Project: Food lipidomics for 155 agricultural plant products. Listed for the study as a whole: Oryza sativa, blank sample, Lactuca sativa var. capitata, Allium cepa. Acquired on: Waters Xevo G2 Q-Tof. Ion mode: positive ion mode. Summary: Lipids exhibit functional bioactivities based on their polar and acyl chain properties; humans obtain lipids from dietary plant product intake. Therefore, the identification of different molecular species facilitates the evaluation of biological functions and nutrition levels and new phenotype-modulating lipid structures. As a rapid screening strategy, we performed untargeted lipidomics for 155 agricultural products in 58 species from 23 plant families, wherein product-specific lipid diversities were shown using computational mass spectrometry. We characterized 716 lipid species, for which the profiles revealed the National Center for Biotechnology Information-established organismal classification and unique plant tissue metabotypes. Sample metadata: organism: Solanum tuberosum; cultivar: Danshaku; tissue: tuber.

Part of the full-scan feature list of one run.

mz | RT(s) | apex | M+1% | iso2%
450.360 | 510 | 2.7e2 | - | -
877.802 | 511 | 8.0e2 | - | -
836.777 | 511 | 3.0e2 | - | -
864.790 | 511 | 2.8e2 | - | -
1145.342 | 511 | 2.8e2 | - | -
878.816 | 511 | 2.6e2 | - | -
919.840 | 511 | 2.3e2 | - | -
966.828 | 511 | 6.1e2 | - | -
925.783 | 511 | 5.4e2 | - | -
139.124 | 511 | 4.5e2 | - | -
904.805 | 511 | 3.2e2 | 63 | -
902.813 | 511 | 2.5e2 | - | -
876.762 | 511 | 5.9e2 | - | -
888.781 | 511 | 4.3e2 | - | -
927.798 | 511 | 3.0e2 | - | -
954.839 | 511 | 2.7e2 | - | -
979.875 | 511 | 2.6e2 | - | -
137.106 | 511 | 2.3e2 | - | -
156.113 | 511 | 2.2e2 | - | -
854.722 | 512 | 6.2e2 | - | -
863.790 | 512 | 4.1e2 | - | -
852.773 | 512 | 3.9e2 | - | -
279.096 | 512 | 3.6e2 | - | -
966.850 | 512 | 7.5e2 | - | -
188.962 | 512 | 6.5e2 | - | -
811.735 | 512 | 4.5e2 | - | -
199.172 | 512 | 3.2e2 | - | -
918.802 | 512 | 5.6e2 | 67 | -
853.809 | 512 | 4.7e2 | - | -
952.837 | 512 | 3.4e2 | - | -
111.092 | 512 | 2.2e2 | - | -
878.790 | 512 | 6.2e2 | - | -
1144.356 | 512 | 5.2e2 | - | -
834.754 | 512 | 4.6e2 | - | -
338.341 | 512 | 3.0e2 | - | -
114.093 | 512 | 2.9e2 | - | -
251.183 | 512 | 2.8e2 | - | -
879.736 | 513 | 5.5e2 | - | -
918.846 | 513 | 3.4e2 | - | -
904.816 | 513 | 2.7e2 | - | -
170.128 | 513 | 8.0e2 | - | -
190.959 | 513 | 7.8e2 | - | -
301.221 | 513 | 5.7e2 | - | -
149.023 | 513 | 5.4e2 | - | -
1143.380 | 513 | 5.0e2 | - | -
838.763 | 513 | 3.3e2 | - | -
427.381 | 513 | 3.0e2 | - | -
125.104 | 513 | 5.4e2 | - | -
183.152 | 513 | 5.3e2 | - | -
167.036 | 513 | 4.3e2 | - | -
917.801 | 513 | 3.3e2 | - | -
149.936 | 514 | 6.5e2 | - | -
392.296 | 514 | 3.2e2 | - | -
450.365 | 514 | 2.9e2 | - | -
251.178 | 514 | 2.5e2 | - | -
206.157 | 514 | 2.4e2 | - | -
129.105 | 514 | 3.3e2 | - | -
915.797 | 514 | 3.7e2 | - | -
219.175 | 514 | 3.4e2 | - | -
862.787 | 514 | 3.2e2 | - | -
823.750 | 514 | 2.6e2 | - | -
690.486 | 514 | 2.3e2 | - | -
878.812 | 514 | 2.3e2 | - | -
837.782 | 514 | 6.0e2 | - | -
142.127 | 514 | 3.1e2 | - | -
147.932 | 515 | 7.3e2 | - | -
714.510 | 515 | 3.6e2 | - | -
824.766 | 515 | 3.4e2 | - | -
966.804 | 515 | 2.8e2 | - | -
155.118 | 515 | 3.4e2 | - | -
427.382 | 515 | 4.6e2 | - | -
301.213 | 515 | 3.4e2 | - | -
419.318 | 515 | 3.2e2 | - | -
248.163 | 515 | 2.5e2 | - | -
879.756 | 515 | 4.4e2 | - | -
125.111 | 515 | 4.3e2 | - | -
878.793 | 515 | 3.4e2 | - | -
914.818 | 515 | 3.3e2 | - | -
954.854 | 515 | 3.0e2 | - | -
428.379 | 515 | 2.4e2 | - | -
890.797 | 516 | 4.2e2 | - | -
926.783 | 516 | 3.4e2 | - | -
151.120 | 516 | 3.1e2 | - | -
903.796 | 516 | 2.6e2 | - | -
913.791 | 516 | 6.5e2 | - | -
912.800 | 516 | 5.3e2 | - | -
338.346 | 516 | 3.6e2 | - | -
1004.894 | 516 | 2.3e2 | - | -
207.161 | 517 | 4.5e2 | - | -
925.758 | 517 | 2.6e2 | - | -
880.744 | 517 | 2.4e2 | - | -
796.727 | 517 | 2.3e2 | - | -
836.770 | 517 | 7.7e2 | - | -
838.760 | 517 | 2.9e2 | - | -
929.815 | 517 | 6.7e2 | - | -
941.852 | 517 | 4.4e2 | - | -
824.779 | 518 | 4.5e2 | - | -
392.296 | 518 | 3.5e2 | - | -
714.493 | 518 | 3.4e2 | - | -
991.875 | 518 | 2.9e2 | - | -
149.932 | 518 | 7.0e2 | - | -
427.389 | 518 | 6.7e2 | - | -
207.166 | 518 | 3.3e2 | - | -
836.765 | 518 | 7.8e2 | - | -
1030.905 | 518 | 5.9e2 | 38 | -
128.108 | 518 | 5.6e2 | - | -
171.153 | 518 | 4.3e2 | - | -
905.732 | 518 | 4.3e2 | - | -
199.171 | 518 | 4.2e2 | - | -
392.285 | 518 | 4.1e2 | - | -
864.800 | 518 | 4.1e2 | - | -
391.274 | 518 | 8.1e2 | - | -
970.855 | 518 | 3.8e2 | - | -
913.807 | 518 | 2.6e2 | - | -
450.355 | 518 | 2.4e2 | - | -
971.851 | 519 | 6.5e2 | 24 | -
944.825 | 519 | 5.5e2 | - | -
1017.893 | 519 | 4.5e2 | - | -
822.758 | 519 | 2.8e2 | - | -
427.379 | 519 | 3.9e2 | - | -
301.218 | 519 | 3.7e2 | - | -
889.806 | 519 | 2.8e2 | - | -
695.457 | 519 | 2.7e2 | - | -
692.622 | 519 | 2.6e2 | - | -
974.842 | 519 | 2.3e2 | 65 | -
928.820 | 520 | 8.2e2 | - | -
906.768 | 520 | 5.4e2 | - | -
956.829 | 520 | 4.6e2 | - | -
139.121 | 520 | 4.4e2 | - | -
151.128 | 520 | 3.5e2 | - | -
930.838 | 520 | 3.4e2 | - | -
664.594 | 520 | 3.4e2 | - | -
1016.891 | 520 | 7.1e2 | - | -
111.095 | 520 | 2.9e2 | - | -
866.793 | 520 | 2.7e2 | - | -
921.741 | 521 | 3.8e2 | 45 | -
732.663 | 521 | 3.3e2 | - | -
1030.893 | 522 | 3.4e2 | - | -
864.803 | 522 | 3.0e2 | - | -
879.740 | 522 | 2.2e2 | - | -
970.840 | 522 | 6.5e2 | - | -
171.146 | 522 | 5.8e2 | - | -
279.156 | 522 | 3.7e2 | - | -
712.481 | 522 | 2.6e2 | - | -
704.645 | 522 | 4.7e2 | - | -
1017.877 | 522 | 3.0e2 | - | -
170.151 | 522 | 2.6e2 | - | -
155.109 | 523 | 4.4e2 | - | -
870.765 | 523 | 3.6e2 | - | -
714.505 | 523 | 3.4e2 | - | -
396.370 | 523 | 2.6e2 | - | -
732.653 | 523 | 4.1e2 | 71 | -
409.392 | 523 | 4.0e2 | - | -
207.162 | 523 | 3.8e2 | - | -
129.108 | 523 | 2.8e2 | - | -
852.777 | 523 | 4.7e2 | - | -
732.673 | 523 | 3.4e2 | - | -
142.123 | 523 | 2.4e2 | - | -
865.794 | 524 | 4.6e2 | - | -
836.765 | 524 | 3.6e2 | - | -
928.845 | 524 | 3.0e2 | - | -
941.843 | 524 | 7.1e2 | - | -
395.371 | 524 | 5.6e2 | - | -
167.040 | 524 | 3.9e2 | - | -
838.781 | 524 | 2.2e2 | - | -
705.638 | 524 | 7.5e2 | - | -
746.679 | 525 | 4.2e2 | - | -
301.221 | 525 | 3.5e2 | - | -
851.777 | 525 | 3.5e2 | - | -
941.860 | 525 | 2.7e2 | - | -
706.631 | 525 | 2.4e2 | - | -
301.209 | 525 | 6.8e2 | - | -
837.756 | 525 | 2.8e2 | - | -
137.107 | 525 | 2.7e2 | - | -
139.125 | 526 | 5.5e2 | - | -
151.124 | 526 | 4.7e2 | - | -
928.808 | 526 | 4.4e2 | - | -
410.388 | 526 | 4.2e2 | - | -
850.763 | 526 | 3.9e2 | - | -
826.760 | 526 | 3.2e2 | - | -
863.798 | 526 | 4.3e2 | - | -
938.814 | 526 | 2.5e2 | 73 | -
395.354 | 526 | 4.8e2 | - | -
392.289 | 526 | 4.0e2 | - | -
916.801 | 526 | 2.5e2 | - | -
188.965 | 526 | 7.0e2 | - | -
866.806 | 526 | 6.5e2 | - | -
704.633 | 527 | 7.4e2 | - | -
149.933 | 527 | 7.4e2 | - | -
183.147 | 527 | 4.4e2 | - | -
901.814 | 527 | 4.1e2 | - | -
900.778 | 527 | 4.0e2 | - | -
155.117 | 527 | 2.8e2 | - | -
928.835 | 527 | 4.0e2 | - | -
151.121 | 527 | 5.7e2 | - | -
875.786 | 527 | 5.0e2 | - | -
167.037 | 527 | 3.7e2 | - | -
137.112 | 527 | 2.8e2 | - | -
865.822 | 527 | 2.4e2 | - | -
966.859 | 527 | 2.3e2 | - | -
867.816 | 527 | 2.7e2 | - | -
826.778 | 528 | 5.3e2 | - | -
251.126 | 528 | 2.8e2 | - | -
207.156 | 528 | 3.1e2 | - | -
217.106 | 528 | 2.6e2 | - | -
803.740 | 528 | 3.0e2 | - | -
829.716 | 528 | 2.5e2 | - | -
852.791 | 529 | 5.4e2 | - | -
865.805 | 529 | 5.4e2 | - | -
199.169 | 529 | 3.4e2 | - | -
717.449 | 529 | 3.6e2 | - | -
248.162 | 529 | 3.6e2 | - | -
171.136 | 529 | 2.2e2 | - | -
167.032 | 529 | 5.6e2 | - | -
892.835 | 529 | 4.4e2 | - | -
450.353 | 529 | 4.2e2 | - | -
954.830 | 529 | 3.8e2 | 89 | -
932.771 | 529 | 3.4e2 | - | -
219.172 | 529 | 2.2e2 | - | -
155.119 | 530 | 3.8e2 | - | -
878.807 | 530 | 3.2e2 | - | -
1056.904 | 530 | 3.1e2 | - | -
338.337 | 530 | 4.3e2 | - | -
1042.904 | 530 | 4.2e2 | - | -
954.871 | 530 | 7.5e2 | - | -
940.825 | 530 | 2.5e2 | - | -
888.800 | 531 | 3.8e2 | - | -
879.823 | 531 | 2.7e2 | - | -
891.806 | 531 | 4.4e2 | - | -
125.107 | 531 | 3.7e2 | - | -
158.154 | 531 | 2.2e2 | - | -
825.773 | 531 | 7.0e2 | - | -
301.225 | 531 | 3.9e2 | - | -
970.853 | 532 | 3.9e2 | - | -
167.038 | 532 | 3.6e2 | - | -
893.831 | 532 | 2.5e2 | - | -
954.860 | 532 | 2.4e2 | - | -
849.766 | 532 | 2.4e2 | - | -
838.768 | 532 | 7.6e2 | 36 | -
851.786 | 532 | 6.6e2 | - | -
199.177 | 532 | 3.2e2 | - | -
824.771 | 532 | 4.2e2 | - | -
1216.397 | 532 | 4.0e2 | - | -
279.161 | 532 | 3.9e2 | - | -
129.099 | 532 | 3.5e2 | - | -
207.167 | 532 | 3.3e2 | - | -
392.287 | 532 | 3.2e2 | - | -
450.347 | 532 | 2.8e2 | - | -
1218.357 | 533 | 5.6e2 | - | -
889.794 | 533 | 4.0e2 | - | -
1216.372 | 533 | 3.2e2 | - | -
427.388 | 533 | 2.5e2 | - | -
931.773 | 533 | 4.1e2 | - | -
1218.389 | 533 | 3.4e2 | - | -
928.832 | 533 | 3.3e2 | 77 | -
881.766 | 533 | 2.7e2 | - | -
893.810 | 533 | 2.7e2 | - | -
392.298 | 533 | 2.9e2 | - | -
139.048 | 533 | 2.4e2 | - | -
888.793 | 534 | 2.4e2 | - | -
791.757 | 534 | 2.4e2 | - | -
839.788 | 534 | 3.1e2 | - | -
237.180 | 534 | 3.1e2 | - | -
156.142 | 534 | 3.0e2 | - | -
914.796 | 534 | 2.4e2 | - | -
1217.400 | 534 | 2.3e2 | - | -
427.370 | 534 | 4.3e2 | - | -
142.127 | 534 | 3.2e2 | - | -
450.340 | 534 | 2.8e2 | - | -
714.521 | 534 | 2.5e2 | - | -
791.744 | 534 | 3.6e2 | - | -
919.809 | 534 | 3.2e2 | - | -
880.827 | 534 | 3.0e2 | - | -
183.149 | 535 | 5.4e2 | - | -
199.174 | 535 | 3.5e2 | - | -
207.158 | 535 | 5.5e2 | - | -
395.368 | 535 | 3.6e2 | - | -
914.817 | 535 | 2.9e2 | - | -
1219.377 | 535 | 2.2e2 | - | -
864.805 | 535 | 2.2e2 | - | -
690.630 | 535 | 4.6e2 | - | -
920.847 | 535 | 3.8e2 | - | -
338.348 | 535 | 3.1e2 | - | -
209.082 | 535 | 2.2e2 | - | -
882.759 | 535 | 5.2e2 | - | -
129.107 | 535 | 3.7e2 | - | -
167.031 | 535 | 2.8e2 | - | -
171.147 | 536 | 5.2e2 | - | -
905.837 | 536 | 4.4e2 | - | -
125.110 | 536 | 3.7e2 | - | -
944.879 | 536 | 3.2e2 | - | -
714.502 | 536 | 3.0e2 | - | -
251.183 | 536 | 2.2e2 | - | -
893.818 | 536 | 2.9e2 | - | -
881.744 | 536 | 5.0e2 | - | -
944.838 | 536 | 4.7e2 | - | -
943.841 | 536 | 3.7e2 | - | -
151.126 | 536 | 5.8e2 | - | -
904.825 | 537 | 7.5e2 | - | -
825.761 | 537 | 3.5e2 | - | -
690.619 | 537 | 3.5e2 | - | -
279.159 | 537 | 3.4e2 | - | -
137.108 | 537 | 2.8e2 | - | -
946.851 | 537 | 2.2e2 | - | -
879.796 | 537 | 4.9e2 | - | -
824.763 | 537 | 3.0e2 | - | -
882.749 | 538 | 5.4e2 | - | -
880.812 | 538 | 4.5e2 | - | -
864.797 | 538 | 4.2e2 | - | -
881.790 | 538 | 4.0e2 | - | -
167.035 | 538 | 2.5e2 | - | -
952.822 | 538 | 4.5e2 | - | -
155.120 | 538 | 4.1e2 | - | -
920.867 | 538 | 3.3e2 | - | -
879.813 | 538 | 4.3e2 | - | -
129.104 | 538 | 4.0e2 | - | -
156.140 | 538 | 2.4e2 | - | -
881.759 | 538 | 4.1e2 | - | -
947.844 | 538 | 2.3e2 | - | -
878.783 | 539 | 6.3e2 | - | -
904.839 | 539 | 4.2e2 | - | -
151.131 | 539 | 2.7e2 | - | -
892.794 | 539 | 3.6e2 | - | -
199.168 | 539 | 3.5e2 | - | -
142.126 | 539 | 2.7e2 | - | -
450.360 | 539 | 3.8e2 | - | -
167.033 | 539 | 6.4e2 | - | -
839.798 | 539 | 4.1e2 | - | -
994.856 | 539 | 3.6e2 | - | -
237.189 | 539 | 2.8e2 | - | -
171.146 | 540 | 4.4e2 | - | -
824.790 | 540 | 3.6e2 | - | -
715.513 | 540 | 2.5e2 | - | -
953.846 | 540 | 5.4e2 | 56 | -
171.152 | 540 | 5.2e2 | - | -
149.024 | 540 | 6.9e2 | - | -
128.107 | 540 | 6.2e2 | - | -
721.678 | 540 | 3.7e2 | - | -
952.823 | 541 | 4.6e2 | - | -
714.503 | 541 | 3.4e2 | - | -
151.124 | 541 | 5.1e2 | - | -
840.772 | 541 | 4.5e2 | - | -
810.757 | 541 | 3.8e2 | - | -
851.776 | 541 | 3.4e2 | - | -
905.854 | 541 | 2.7e2 | - | -
697.589 | 541 | 3.6e2 | - | -
219.177 | 541 | 2.4e2 | - | -
128.109 | 542 | 5.5e2 | - | -
129.106 | 542 | 4.3e2 | - | -
720.649 | 542 | 3.8e2 | - | -
735.695 | 542 | 3.0e2 | - | -
427.375 | 542 | 5.9e2 | - | -
864.812 | 542 | 3.4e2 | 86 | -
733.662 | 542 | 4.7e2 | - | -
1367.237 | 542 | 2.4e2 | - | -
396.370 | 543 | 7.4e2 | - | -
720.667 | 543 | 7.2e2 | 39 | -
822.755 | 543 | 3.0e2 | - | -
338.337 | 543 | 2.4e2 | - | -
137.105 | 543 | 2.2e2 | - | -
301.217 | 543 | 3.4e2 | - | -
158.158 | 543 | 2.9e2 | - | -
114.094 | 544 | 3.1e2 | - | -
156.143 | 544 | 3.0e2 | - | -
1368.254 | 544 | 3.0e2 | - | -
155.121 | 544 | 2.8e2 | - | -
167.037 | 544 | 3.9e2 | - | -
721.671 | 544 | 2.2e2 | - | -
735.689 | 544 | 8.2e2 | - | -
690.497 | 544 | 5.4e2 | - | -
892.834 | 544 | 3.2e2 | - | -
762.674 | 544 | 2.5e2 | - | -
824.766 | 544 | 2.4e2 | - | -
783.505 | 544 | 3.0e2 | - | -
207.157 | 544 | 2.9e2 | - | -
338.343 | 544 | 2.8e2 | - | -
905.826 | 545 | 3.2e2 | - | -
864.823 | 545 | 2.3e2 | - | -
206.152 | 545 | 4.1e2 | - | -
943.823 | 545 | 3.6e2 | - | -
850.788 | 545 | 3.3e2 | - | -
941.832 | 545 | 2.7e2 | - | -
865.832 | 545 | 2.7e2 | - | -
199.168 | 545 | 3.8e2 | - | -
758.575 | 546 | 4.5e2 | - | -
171.152 | 546 | 5.3e2 | - | -
158.155 | 546 | 4.7e2 | - | -
251.190 | 546 | 2.5e2 | - | -
142.122 | 546 | 2.3e2 | - | -
749.697 | 546 | 3.4e2 | - | -
137.110 | 546 | 2.2e2 | - | -
931.847 | 547 | 3.6e2 | - | -
865.794 | 547 | 2.8e2 | - | -
890.799 | 547 | 2.5e2 | - | -
392.278 | 547 | 2.4e2 | - | -
972.864 | 547 | 2.2e2 | - | -
301.212 | 547 | 6.0e2 | - | -
697.581 | 547 | 2.7e2 | - | -
824.769 | 547 | 2.3e2 | - | -
139.118 | 547 | 6.7e2 | - | -
